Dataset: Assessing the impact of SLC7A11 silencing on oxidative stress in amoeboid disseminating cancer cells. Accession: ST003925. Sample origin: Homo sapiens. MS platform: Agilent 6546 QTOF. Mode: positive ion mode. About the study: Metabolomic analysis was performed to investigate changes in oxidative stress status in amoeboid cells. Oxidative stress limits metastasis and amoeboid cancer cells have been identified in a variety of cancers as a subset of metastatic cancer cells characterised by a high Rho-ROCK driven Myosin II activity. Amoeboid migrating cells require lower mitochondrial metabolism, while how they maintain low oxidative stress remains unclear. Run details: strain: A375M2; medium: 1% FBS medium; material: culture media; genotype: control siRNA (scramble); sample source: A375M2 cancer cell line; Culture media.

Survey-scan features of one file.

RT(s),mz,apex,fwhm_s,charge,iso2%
210,129.065,1.2e4,4,-,-
210,381.077,1.0e4,9,1,-
210,256.819,8.6e3,14,-,-
210,316.110,7.1e3,6,-,-
211,164.028,9.5e3,13,-,-
211,158.996,9.0e3,15,-,-
211,164.929,6.6e3,17,-,-
212,176.040,9.1e3,5,-,-
212,104.992,6.6e3,9,-,-
212,160.096,6.2e3,4,-,-
213,154.058,3.7e4,5,-,-
213,789.267,3.0e4,5,1,11
213,825.243,1.5e4,4,1,54
213,246.118,1.2e4,6,-,-
213,160.034,1.2e4,4,-,-
213,321.150,9.1e3,5,-,-
213,221.123,9.1e3,6,-,-
213,244.078,7.4e3,7,-,-
213,138.053,7.3e3,6,-,-
213,158.080,6.5e3,6,-,-
213,170.032,6.3e3,4,-,-
213,883.201,6.3e3,5,-,-
213,783.254,6.1e3,4,-,-
214,342.063,2.3e4,4,-,-
214,320.081,2.0e4,4,-,-
214,373.155,1.3e4,6,2,-
214,392.129,7.2e3,5,2,-
214,744.296,7.1e3,6,-,-
214,744.309,7.1e3,7,-,-
214,197.127,6.0e3,5,-,-
215,496.042,2.6e4,4,-,-
215,169.057,8.2e3,5,-,-
215,335.093,8.1e3,6,-,-
216,352.061,3.5e4,5,1,-
216,141.065,3.4e4,5,-,-
216,147.076,2.4e4,5,-,-
216,276.117,2.3e4,4,-,-
216,689.207,1.7e4,4,-,-
216,468.047,1.6e4,4,-,-
216,264.052,1.3e4,7,-,-
216,148.132,1.1e4,3,-,-
216,168.065,9.6e3,4,-,-
216,130.057,8.2e3,17,-,-
216,122.026,7.5e3,5,-,-
216,380.114,6.8e3,5,-,-
216,258.108,6.2e3,8,-,-
216,261.087,6.1e3,8,-,-
216,304.045,6.0e3,7,-,-
217,206.051,4.5e4,5,-,-
217,170.117,3.6e4,4,-,-
217,440.139,3.5e4,4,1,-
217,224.062,3.1e4,4,-,-
217,139.097,2.6e4,4,-,-
217,156.076,2.6e4,5,-,-
217,160.132,2.6e4,4,-,-
217,568.180,2.2e4,5,-,-
217,132.065,1.8e4,5,-,-
217,118.031,1.7e4,5,-,-
217,233.152,1.6e4,5,-,-
217,171.075,1.5e4,4,-,-
217,101.016,1.5e4,4,-,-
217,308.082,1.4e4,5,-,-
217,384.176,1.4e4,4,-,-
217,551.171,1.4e4,4,-,-
217,489.120,1.4e4,5,-,-
217,279.121,1.4e4,5,-,-
217,301.103,1.3e4,4,-,-
217,125.070,1.3e4,4,-,-
217,123.055,1.2e4,4,-,-
217,629.206,1.2e4,5,-,-
217,239.105,1.1e4,11,-,-
217,112.075,1.1e4,5,-,-
217,259.094,9.9e3,9,-,-
217,143.081,9.7e3,5,-,-
217,107.060,9.2e3,6,-,-
217,258.143,8.7e3,5,-,-
217,508.160,8.2e3,4,-,-
217,303.051,8.1e3,5,-,-
217,587.192,7.9e3,4,-,-
217,367.065,7.9e3,6,-,-
217,136.075,7.8e3,5,-,-
217,127.122,7.7e3,5,-,-
217,341.067,7.6e3,3,-,-
217,242.075,7.3e3,4,-,-
217,244.164,7.2e3,4,-,-
217,528.070,7.2e3,4,-,-
217,326.092,7.1e3,4,-,-
217,429.094,6.9e3,4,-,-
217,277.105,6.5e3,5,-,-
217,290.072,6.2e3,8,-,-
217,124.086,6.1e3,4,-,-
217,101.070,6.1e3,4,-,-
218,472.111,4.2e4,6,1,12
218,291.067,2.6e4,9,1,-
218,281.123,2.4e4,7,1,-
218,663.127,2.4e4,4,1,-
218,165.025,2.2e4,14,-,-
218,150.077,2.0e4,5,-,-
218,100.075,1.8e4,4,-,-
218,352.160,1.5e4,5,-,-
218,701.169,1.5e4,5,-,-
218,158.117,1.2e4,9,-,-
218,181.060,1.2e4,9,-,-
218,361.193,1.2e4,4,-,-
218,188.091,9.8e3,4,-,-
218,444.112,8.2e3,4,-,-
218,109.075,8.0e3,9,-,-
218,286.174,7.5e3,6,-,-
218,153.065,7.5e3,14,-,-
218,351.156,6.6e3,5,-,-
219,679.188,4.4e4,6,1,15
219,102.054,2.4e4,15,-,-
219,155.081,1.8e4,14,-,-
219,185.037,9.9e3,15,-,-
219,126.065,8.8e3,7,-,-
219,240.042,6.8e3,5,-,-
219,310.085,6.7e3,4,-,-
219,108.044,6.0e3,15,-,-
220,318.078,3.6e4,6,1,-
220,246.045,1.8e4,15,-,-
220,427.089,1.3e4,14,-,-
220,235.118,1.2e4,7,-,-
220,118.016,9.7e3,15,-,-
220,148.063,8.6e3,13,-,-
220,288.201,7.0e3,6,-,-
220,180.044,6.9e3,13,-,-
220,110.059,6.8e3,16,-,-
220,156.065,6.4e3,16,-,-
220,1281.278,6.2e3,6,-,-
221,231.042,4.3e4,14,1,-
221,541.128,3.4e4,12,1,15
221,142.031,2.4e4,14,-,-
221,600.152,1.7e4,7,-,-
221,623.161,1.5e4,13,1,-
221,294.067,1.3e4,13,-,-
221,309.077,1.3e4,13,-,-
221,260.079,9.1e3,15,-,-
221,292.051,8.9e3,12,-,-
221,265.029,6.0e3,12,-,-
222,238.023,3.4e4,12,1,12
222,559.139,2.5e4,9,1,15
222,248.061,1.6e4,14,-,-
222,1248.809,1.3e4,11,-,-
222,233.058,1.3e4,13,-,-
222,109.051,7.3e3,12,-,-
222,1256.286,7.2e3,12,-,-
222,342.057,6.9e3,12,-,-
222,384.091,6.4e3,13,-,-
222,1259.791,6.2e3,7,-,-
222,1557.383,6.2e3,10,1,72
223,1239.318,4.1e4,12,-,-
223,133.053,1.5e4,15,-,-
223,131.993,6.7e3,13,-,-
223,1650.443,6.1e3,7,-,-
224,1237.819,3.0e4,10,1,-
224,473.096,9.9e3,12,-,-
225,1546.395,1.7e4,10,2,-
225,1444.361,8.7e3,10,1,-
225,140.015,8.2e3,13,-,-
225,1443.683,7.3e3,9,1,29
226,616.159,1.5e4,12,1,-
226,1236.316,1.2e4,12,-,-
226,1236.817,8.6e3,10,-,-
226,1650.751,7.2e3,8,-,-
226,1650.109,6.7e3,7,1,-
227,781.215,2.9e4,7,1,17
227,134.048,2.6e4,13,-,-
227,199.070,1.3e4,17,1,-
227,1240.319,1.2e4,12,1,-
227,1249.808,7.9e3,12,1,-
227,1557.888,7.2e3,10,1,-
228,1259.299,4.2e4,13,1,35
228,1248.309,1.6e4,11,1,30
228,1275.267,1.4e4,6,1,31
228,1257.293,7.4e3,10,1,-
228,1256.296,6.6e3,6,2,-
229,195.112,2.7e4,8,1,-
229,226.154,2.3e4,20,1,-
229,181.096,1.4e4,17,-,-
229,1259.802,7.4e3,6,1,-
229,314.205,6.7e3,12,-,-
230,255.132,2.6e4,15,1,-
230,272.170,1.7e4,12,-,-
230,658.114,1.5e4,30,-,-
230,1281.281,1.2e4,8,1,37
230,701.168,6.8e3,6,-,-
230,214.022,6.0e3,16,-,-
231,214.013,3.9e4,6,1,-
231,192.031,3.0e4,8,-,-
231,329.059,7.2e3,15,-,-
232,105.000,1.4e4,7,-,-
232,229.153,7.9e3,12,-,-
232,114.066,7.2e3,6,-,-
235,104.106,1.5e4,12,-,-
236,144.047,1.9e4,17,-,-
236,680.093,7.8e3,27,-,-
237,333.008,8.3e3,24,-,-
237,695.057,6.1e3,26,1,-
238,203.051,4.5e4,22,-,-
239,723.056,1.1e4,22,1,-
